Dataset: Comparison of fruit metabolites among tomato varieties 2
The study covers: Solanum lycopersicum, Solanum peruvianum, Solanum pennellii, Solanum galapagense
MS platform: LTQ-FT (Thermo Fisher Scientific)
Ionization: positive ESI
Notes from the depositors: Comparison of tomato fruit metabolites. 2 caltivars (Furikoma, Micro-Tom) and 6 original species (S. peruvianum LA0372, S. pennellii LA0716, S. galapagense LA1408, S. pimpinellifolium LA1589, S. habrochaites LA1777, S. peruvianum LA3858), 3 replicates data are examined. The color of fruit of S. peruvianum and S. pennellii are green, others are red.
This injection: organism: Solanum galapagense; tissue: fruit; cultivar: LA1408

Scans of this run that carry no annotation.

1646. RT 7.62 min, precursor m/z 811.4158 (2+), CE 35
- low, ≤ 5 %: 1223.6077 / 1221.4685 / 994.4772 / 802.1459 / 672.0062 / 665.8102 / 308.1809
- mid, 5–30 %: 1222.5054 / 1166.5024 / 1165.5521 / 1164.4663 / 1066.4143 / 1065.3870 / 995.3576 / 794.0337 / 793.2363 / 788.5418 / 728.1205 / 723.0760 / 680.9310 / 666.4849
- high, > 30 %: 737.4822 / 736.7763 / 680.2132

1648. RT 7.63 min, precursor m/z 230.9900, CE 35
- mid, 5–30 %: 199.1038 / 187.1906 / 170.9966 / 146.1523
- high, > 30 %: 194.9098 / 189.0198 / 168.0117 / 145.1009

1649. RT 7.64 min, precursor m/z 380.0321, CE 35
- high, > 30 %: 311.9279

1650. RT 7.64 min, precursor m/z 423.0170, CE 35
- low, ≤ 5 %: 387.0964 / 354.9611 / 319.0215 / 316.7110 / 298.7097 / 261.2844 / 237.2794
- mid, 5–30 %: 361.1285 / 358.7502 / 343.1564 / 327.0951
- high, > 30 %: 404.9274

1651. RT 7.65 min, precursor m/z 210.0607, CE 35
- mid, 5–30 %: 175.0809
- high, > 30 %: 192.9085

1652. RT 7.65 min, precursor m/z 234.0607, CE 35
- low, ≤ 5 %: 202.1317 / 191.1699 / 165.1519 / 146.9540 / 129.0193 / 114.0493 / 109.0561 / 107.0553
- mid, 5–30 %: 217.1326 / 198.0836 / 193.1529 / 192.0394 / 177.8206 / 172.0103 / 162.1649 / 150.0415 / 149.1582 / 148.1458 / 137.1291 / 132.0619 / 122.0731 / 120.1063 / 113.0267 / 105.0944 / 100.0672
- high, > 30 %: 216.1536 / 189.8943 / 187.9603

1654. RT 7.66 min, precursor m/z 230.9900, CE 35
- mid, 5–30 %: 69.9649
- high, > 30 %: 199.0802 / 168.1496 / 145.1543 / 111.0400

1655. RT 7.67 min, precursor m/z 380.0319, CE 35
- high, > 30 %: 311.8914

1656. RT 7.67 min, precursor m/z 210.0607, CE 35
- mid, 5–30 %: 175.0191
- high, > 30 %: 192.9272

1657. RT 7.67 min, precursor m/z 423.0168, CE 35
- low, ≤ 5 %: 405.9298 / 387.2759 / 377.1473 / 324.8422 / 318.9964 / 246.7893 / 231.0732
- mid, 5–30 %: 361.1181 / 343.2234 / 327.0782 / 316.9864 / 298.9748
- high, > 30 %: 404.9399

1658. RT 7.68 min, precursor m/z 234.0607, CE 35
- mid, 5–30 %: 225.2481 / 198.2446 / 192.9349 / 192.0325 / 186.0957 / 176.2259 / 171.9905 / 168.1679 / 162.9101 / 156.1242 / 153.0170 / 151.9706 / 131.9925 / 119.0036 / 108.1221 / 96.0560 / 90.1280
- high, > 30 %: 216.2622 / 206.0894 / 190.0817 / 150.1579 / 114.1564

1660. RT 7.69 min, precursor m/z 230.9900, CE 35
- mid, 5–30 %: 213.1403
- high, > 30 %: 201.2153 / 182.1757 / 179.1468 / 173.1909 / 171.2217 / 80.8887

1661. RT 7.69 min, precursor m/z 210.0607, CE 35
- mid, 5–30 %: 175.0690
- high, > 30 %: 192.9467

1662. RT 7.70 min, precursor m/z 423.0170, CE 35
- low, ≤ 5 %: 390.7238 / 387.1706 / 377.1880 / 363.0155 / 354.9220 / 353.8684 / 343.0226 / 306.8140 / 281.0986 / 244.8844 / 228.9953 / 183.0810 / 168.9850
- mid, 5–30 %: 327.0600 / 316.8626 / 254.7324
- high, > 30 %: 405.0086

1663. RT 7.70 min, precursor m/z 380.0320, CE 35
- high, > 30 %: 311.9604

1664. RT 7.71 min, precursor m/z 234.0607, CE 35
- low, ≤ 5 %: 217.2523 / 211.1741 / 202.0552 / 190.0781 / 176.0315 / 163.0949 / 161.0611 / 159.1567 / 156.1063 / 151.9425 / 150.1286 / 146.0228 / 137.1822 / 129.9879
- mid, 5–30 %: 205.7917 / 192.2401 / 191.1474 / 188.1292 / 175.1869 / 170.1489 / 145.1702 / 122.1421
- high, > 30 %: 216.2686

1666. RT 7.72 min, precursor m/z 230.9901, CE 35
- mid, 5–30 %: 142.9885
- high, > 30 %: 213.2312 / 185.1583 / 175.1637

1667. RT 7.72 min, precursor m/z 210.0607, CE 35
- mid, 5–30 %: 174.9750
- high, > 30 %: 192.9235

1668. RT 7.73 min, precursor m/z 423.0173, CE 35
- low, ≤ 5 %: 343.0062 / 331.0400 / 301.0237
- mid, 5–30 %: 360.9224 / 317.0430
- high, > 30 %: 405.0141

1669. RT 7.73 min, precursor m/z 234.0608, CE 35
- low, ≤ 5 %: 172.0738 / 171.1599 / 160.9251 / 132.1579
- mid, 5–30 %: 225.0563 / 214.8608 / 197.9745 / 176.8709 / 176.1514 / 174.1220 / 173.1273 / 163.9503 / 159.0468 / 151.0412 / 145.9550 / 139.0422 / 137.0277 / 126.0925 / 113.0507 / 109.0566 / 104.0700 / 69.0952
- high, > 30 %: 216.2250 / 206.1359 / 191.9865 / 189.8783 / 188.0541

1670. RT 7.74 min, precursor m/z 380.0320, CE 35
- high, > 30 %: 311.9202

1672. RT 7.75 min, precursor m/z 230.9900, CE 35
- high, > 30 %: 222.1628 / 213.1586 / 186.1777 / 127.1021

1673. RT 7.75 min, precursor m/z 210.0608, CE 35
- mid, 5–30 %: 175.0057
- high, > 30 %: 192.9228

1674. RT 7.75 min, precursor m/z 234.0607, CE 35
- mid, 5–30 %: 211.2160 / 191.1492 / 176.8321 / 173.1461 / 172.1088 / 168.2150 / 154.0862 / 151.0825 / 146.9318 / 142.1203 / 138.1091 / 137.0968 / 134.9580 / 128.9638 / 74.0621
- high, > 30 %: 216.9921 / 216.1535 / 206.1784 / 190.0979 / 188.0724 / 165.2149

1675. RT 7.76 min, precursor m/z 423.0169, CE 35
- low, ≤ 5 %: 387.1124 / 362.9126 / 358.7559 / 342.0817 / 276.0905 / 230.7952
- mid, 5–30 %: 377.2561 / 360.8499 / 318.9114 / 316.9946 / 299.0146
- high, > 30 %: 404.9864

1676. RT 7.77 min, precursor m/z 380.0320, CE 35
- high, > 30 %: 311.9726

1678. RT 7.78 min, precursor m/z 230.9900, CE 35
- mid, 5–30 %: 184.8667
- high, > 30 %: 212.7524 / 171.1103 / 145.0333 / 143.1159

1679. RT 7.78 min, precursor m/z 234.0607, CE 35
- low, ≤ 5 %: 219.0280 / 191.0733 / 176.1139 / 97.1198
- mid, 5–30 %: 217.0719 / 206.0034 / 190.2054 / 189.1725 / 172.1309 / 169.9313 / 163.8348 / 156.0772 / 149.1853 / 138.1741 / 137.1214 / 128.9948 / 120.1140 / 107.0849 / 105.1138 / 84.0011
- high, > 30 %: 216.0848 / 215.1566 / 163.1810

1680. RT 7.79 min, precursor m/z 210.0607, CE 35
- mid, 5–30 %: 174.9581
- high, > 30 %: 192.9474

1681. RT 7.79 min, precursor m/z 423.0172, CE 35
- low, ≤ 5 %: 391.4756 / 379.0494 / 343.0838 / 333.1308 / 327.2462 / 288.8388 / 249.2079
- mid, 5–30 %: 360.9954 / 317.1306 / 230.8531
- high, > 30 %: 404.9689

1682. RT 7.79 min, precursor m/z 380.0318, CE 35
- high, > 30 %: 311.9973

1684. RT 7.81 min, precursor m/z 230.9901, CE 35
- mid, 5–30 %: 70.0815
- high, > 30 %: 159.1274 / 157.1715 / 148.0417 / 143.1028

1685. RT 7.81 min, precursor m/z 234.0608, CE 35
- low, ≤ 5 %: 177.2132 / 162.1600 / 97.1297
- mid, 5–30 %: 218.1109 / 217.1225 / 192.2194 / 190.0583 / 188.1550 / 164.0120 / 157.1767 / 149.1728 / 146.8910 / 138.1199 / 128.1482 / 121.9986 / 121.0067 / 113.0788
- high, > 30 %: 216.1204 / 206.0351 / 172.0155

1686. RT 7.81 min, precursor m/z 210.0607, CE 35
- mid, 5–30 %: 175.0267
- high, > 30 %: 192.9303

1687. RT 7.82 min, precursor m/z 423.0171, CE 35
- low, ≤ 5 %: 387.2420 / 353.8602 / 335.3118 / 308.3259 / 307.1650 / 187.1706 / 170.0741
- mid, 5–30 %: 377.2024 / 361.1164 / 358.7162 / 327.1026 / 317.0370
- high, > 30 %: 405.0144

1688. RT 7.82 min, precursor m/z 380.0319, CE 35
- high, > 30 %: 311.9501

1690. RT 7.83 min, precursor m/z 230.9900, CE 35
- mid, 5–30 %: 214.0220 / 157.1107 / 132.0021
- high, > 30 %: 213.1791 / 159.1636 / 129.9207

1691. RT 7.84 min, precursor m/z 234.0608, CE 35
- low, ≤ 5 %: 137.9481 / 135.1788 / 131.0790 / 129.0328
- mid, 5–30 %: 219.0649 / 198.2517 / 193.1528 / 192.1237 / 190.2208 / 187.0169 / 177.1564 / 165.1979 / 163.1963 / 162.1760 / 146.1215 / 130.0174 / 125.9925 / 121.9003 / 114.0000 / 108.8969 / 106.0184 / 97.1292
- high, > 30 %: 217.1782 / 216.1168 / 215.2209 / 206.0811 / 188.1536 / 155.9410

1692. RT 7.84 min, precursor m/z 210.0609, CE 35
- mid, 5–30 %: 175.0699
- high, > 30 %: 192.9349

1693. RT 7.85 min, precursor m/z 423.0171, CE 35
- low, ≤ 5 %: 342.6542 / 261.0989 / 252.0502 / 231.1349 / 185.0896
- mid, 5–30 %: 361.0955 / 327.0414 / 316.8439
- high, > 30 %: 404.9529

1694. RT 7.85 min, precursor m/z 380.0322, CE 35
- high, > 30 %: 311.9682

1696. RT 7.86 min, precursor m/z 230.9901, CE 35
- mid, 5–30 %: 172.1765
- high, > 30 %: 187.0616 / 185.0939 / 129.8663 / 117.1222

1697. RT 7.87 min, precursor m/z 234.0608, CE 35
- low, ≤ 5 %: 195.0717 / 169.0639 / 155.9636 / 96.0210
- mid, 5–30 %: 217.1242 / 215.0814 / 206.1607 / 202.1783 / 200.1608 / 193.0790 / 192.1972 / 190.1635 / 188.8698 / 188.1897 / 149.1075 / 145.8168 / 137.0966 / 131.0183 / 128.1260 / 113.9785 / 107.0569 / 105.0326
- high, > 30 %: 216.1961

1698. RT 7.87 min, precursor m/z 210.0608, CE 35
- mid, 5–30 %: 174.9933
- high, > 30 %: 192.9248

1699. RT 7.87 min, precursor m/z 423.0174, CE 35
- low, ≤ 5 %: 385.7891 / 379.0477 / 377.3152 / 336.7122 / 316.9344 / 298.7738 / 288.8432 / 274.8856 / 255.0090
- mid, 5–30 %: 360.8542 / 354.6719 / 342.9186 / 326.8137 / 231.0693
- high, > 30 %: 404.9971

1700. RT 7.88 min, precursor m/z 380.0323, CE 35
- high, > 30 %: 311.9680

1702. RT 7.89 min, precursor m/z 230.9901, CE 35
- mid, 5–30 %: 181.1537 / 173.2014 / 149.1434
- high, > 30 %: 213.2560 / 171.1901 / 160.9965 / 105.1411

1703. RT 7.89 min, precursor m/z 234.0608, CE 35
- low, ≤ 5 %: 162.8929
- mid, 5–30 %: 217.1541 / 192.1964 / 174.1119 / 171.1852 / 108.9428 / 98.0278 / 95.9899
- high, > 30 %: 216.2041 / 206.1420 / 190.1663 / 188.1073

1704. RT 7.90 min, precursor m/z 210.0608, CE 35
- mid, 5–30 %: 175.0284
- high, > 30 %: 192.9554

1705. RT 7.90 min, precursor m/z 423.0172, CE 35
- low, ≤ 5 %: 386.8873 / 377.2069 / 313.0180 / 261.1693 / 253.0959 / 247.1462 / 177.1083
- mid, 5–30 %: 361.0193 / 358.6526 / 327.0666 / 317.0407
- high, > 30 %: 404.9478

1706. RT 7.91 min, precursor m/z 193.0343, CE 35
- low, ≤ 5 %: 151.0801 / 137.1060 / 117.1082
- mid, 5–30 %: 147.0596
- high, > 30 %: 175.0194
